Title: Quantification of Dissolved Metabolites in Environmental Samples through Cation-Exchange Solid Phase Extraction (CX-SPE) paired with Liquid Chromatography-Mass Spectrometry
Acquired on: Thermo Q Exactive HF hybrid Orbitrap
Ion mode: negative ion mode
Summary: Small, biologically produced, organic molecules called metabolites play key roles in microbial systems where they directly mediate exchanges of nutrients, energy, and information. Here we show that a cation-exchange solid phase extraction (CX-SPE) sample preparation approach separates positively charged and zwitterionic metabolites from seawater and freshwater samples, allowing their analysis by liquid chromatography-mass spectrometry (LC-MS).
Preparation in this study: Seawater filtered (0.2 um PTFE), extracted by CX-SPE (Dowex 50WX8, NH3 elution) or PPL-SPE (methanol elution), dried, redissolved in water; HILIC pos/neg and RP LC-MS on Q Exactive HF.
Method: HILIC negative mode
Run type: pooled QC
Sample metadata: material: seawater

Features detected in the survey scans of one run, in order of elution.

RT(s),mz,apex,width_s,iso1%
268,74.024,1.2e5,44,-
268,98.035,6.5e4,12,-
268,76.987,6.4e4,10,-
268,179.057,4.1e4,13,-
269,158.072,5.5e4,8,-
269,152.071,5.4e4,23,-
270,61.978,1.3e5,6,-
270,61.027,7.3e4,16,-
270,199.073,6.0e4,25,-
270,228.089,5.5e4,6,-
270,139.937,4.6e4,67,-
270,96.044,3.8e4,22,-
271,215.010,7.2e4,17,-
272,212.017,7.3e4,99,-
272,61.860,5.1e4,6,-
272,94.962,4.1e4,10,-
273,167.053,1.1e5,22,-
273,471.943,5.0e4,37,-
273,63.961,4.0e4,7,-
274,251.032,1.6e5,32,-
274,221.875,1.0e5,24,-
274,227.086,6.9e4,26,-
274,283.630,4.9e4,4,-
275,326.188,7.4e4,28,-
275,228.205,3.9e4,5,-
276,61.002,1.9e5,9,-
277,180.090,9.2e4,15,-
277,95.975,8.6e4,141,-
278,61.116,1.8e5,40,-
278,223.872,1.1e5,8,-
278,135.097,7.3e4,16,-
279,178.081,7.9e4,20,-
279,210.950,7.0e4,10,-
280,61.962,2.1e5,10,-
280,62.023,1.0e5,14,-
280,135.030,1.0e5,20,-
280,261.097,9.0e4,20,-
280,62.013,2.2e5,9,-
280,149.046,1.5e5,6,-
280,96.056,1.3e5,13,-
280,123.067,7.9e4,10,-
280,164.065,6.9e4,22,-
282,180.093,1.4e5,19,-
282,187.062,9.9e4,13,-
283,101.980,7.0e4,11,-
283,169.053,6.1e4,9,-
283,117.019,5.8e4,9,-
284,225.089,1.0e5,7,-
284,61.975,9.8e4,9,-
284,167.053,9.8e4,6,-
285,62.004,8.6e4,10,-
286,186.905,1.5e5,24,-
286,293.761,8.3e4,21,-
286,233.155,7.0e4,9,-
287,76.987,1.5e5,11,-
287,113.035,1.0e5,8,-
287,160.051,9.6e4,21,-
288,316.739,9.4e4,10,-
288,188.903,8.2e4,17,-
289,93.008,2.5e5,6,-
289,69.008,2.1e5,6,-
289,297.153,1.4e5,24,-
290,394.125,1.1e5,19,-
290,110.024,7.7e4,8,-
291,479.103,1.3e5,15,-
291,473.283,9.4e4,79,-
292,139.031,1.7e5,30,-
292,101.060,1.7e5,132,-
292,89.013,1.3e5,14,-
292,337.331,9.1e4,10,-
292,227.081,1.7e5,18,-
293,231.944,1.3e5,27,-
294,339.200,1.5e5,90,-
295,183.037,2.7e5,22,-
295,515.174,2.7e5,22,-
295,112.998,1.5e5,20,-
296,66.009,2.9e5,4,-
296,311.169,2.7e5,418,-
296,108.019,2.5e5,8,-
296,275.072,1.5e5,15,-
296,211.946,1.0e5,28,-
297,122.035,2.8e5,25,-
297,149.046,2.1e5,7,-
297,177.078,1.9e5,8,-
297,249.970,1.9e5,87,-
297,198.078,1.9e5,16,-
297,202.073,1.8e5,11,-
297,162.078,1.8e5,7,-
297,161.046,1.7e5,18,-
297,222.063,1.6e5,5,-
297,116.024,1.4e5,24,-
297,225.089,1.2e5,17,-
297,111.019,1.1e5,5,-
298,62.023,2.7e5,16,-
298,274.080,2.3e5,16,-
298,62.032,1.7e5,18,-
300,227.077,2.2e5,10,-
301,184.007,1.7e5,26,-
301,358.054,1.5e5,13,-
301,122.024,1.2e5,9,-
301,339.904,1.2e5,8,-
302,339.928,1.8e5,17,-
302,112.985,1.2e5,12,-
303,304.086,2.5e5,19,-
303,197.042,2.4e5,10,-
303,161.913,1.7e5,6,-
303,196.025,1.0e5,5,-
303,88.003,8.4e4,8,-
303,164.071,1.6e5,8,-
303,215.997,1.4e5,7,-
304,180.094,2.0e5,5,-
304,135.097,9.0e4,5,-
304,172.121,8.3e4,5,-
305,251.032,9.5e4,7,-
306,61.116,1.5e5,14,-
306,117.055,1.1e5,7,-
306,228.070,4.5e4,6,-
307,187.007,2.0e5,7,-
307,116.927,1.1e5,12,-
307,61.027,7.0e4,6,-
307,139.937,4.5e4,8,-
307,187.098,4.3e4,7,-
308,313.931,1.4e5,16,-
308,202.991,6.0e4,19,-
309,228.205,3.9e4,66,-
309,94.996,3.9e4,5,-
309,172.142,3.8e4,19,-
310,167.053,1.3e5,33,-
310,99.044,4.0e4,14,-
312,104.024,1.2e5,6,-
312,117.018,6.9e4,9,-
312,230.105,6.4e4,29,-
312,176.082,5.6e4,10,-
312,191.057,5.4e4,12,-
313,133.065,5.3e4,36,-
313,157.086,3.7e4,10,-
314,161.035,6.5e4,14,-
314,212.236,5.6e4,7,-
315,61.017,2.1e5,3,-
315,191.009,8.7e4,25,-
316,93.019,5.4e4,4,-
316,168.030,4.2e4,12,-
317,212.016,7.4e4,9,-
317,78.973,4.9e4,28,-
318,210.059,1.9e5,35,-
318,258.921,6.7e4,44,-
318,471.943,5.3e4,24,-
318,127.075,3.8e4,15,-
318,135.035,3.6e4,13,-
318,211.912,8.5e4,27,-
318,134.864,8.3e4,38,-
318,61.027,8.2e4,11,-
318,103.028,7.4e4,30,-
318,68.024,5.2e4,16,-
318,94.931,5.2e4,46,-
318,265.157,5.1e4,69,-
318,93.019,4.9e4,12,-
318,474.286,4.6e4,9,-
318,119.946,4.3e4,14,-
318,95.028,3.9e4,16,-
318,421.169,3.6e4,14,-
319,114.019,1.0e5,12,-
319,91.021,9.4e4,157,-
319,228.070,5.2e4,11,-
319,257.939,5.0e4,9,-
319,91.039,4.9e4,76,-
319,100.960,4.3e4,37,-
319,212.240,4.0e4,4,-
319,393.010,3.7e4,14,-
320,66.017,5.1e4,11,-
321,61.002,1.5e5,8,-
321,94.962,4.2e4,20,-
322,167.053,9.7e4,5,-
322,83.013,7.8e4,40,-
322,201.998,4.8e4,14,-
322,248.080,3.8e4,39,-
322,366.036,3.7e4,20,-
323,61.017,2.8e5,14,-
323,172.062,2.4e5,18,-
323,160.051,1.5e5,11,-
323,216.089,1.3e5,10,-
323,147.030,6.2e4,26,-
323,143.070,5.0e4,44,-
323,134.054,4.6e4,13,-
323,176.094,4.5e4,8,-
323,189.089,4.0e4,8,-
323,158.054,4.0e4,11,-
324,117.091,4.1e4,31,-
324,162.030,3.9e4,11,-
325,132.867,1.0e5,119,-
325,300.980,6.2e4,13,-
325,241.085,5.3e4,11,-
325,198.954,5.0e4,17,-
325,131.061,4.2e4,10,-
325,182.047,3.9e4,14,-
325,215.105,3.9e4,8,-
326,79.956,2.1e5,33,-
326,167.053,9.0e4,5,-
327,93.008,2.8e5,9,-
327,162.067,2.6e5,10,-
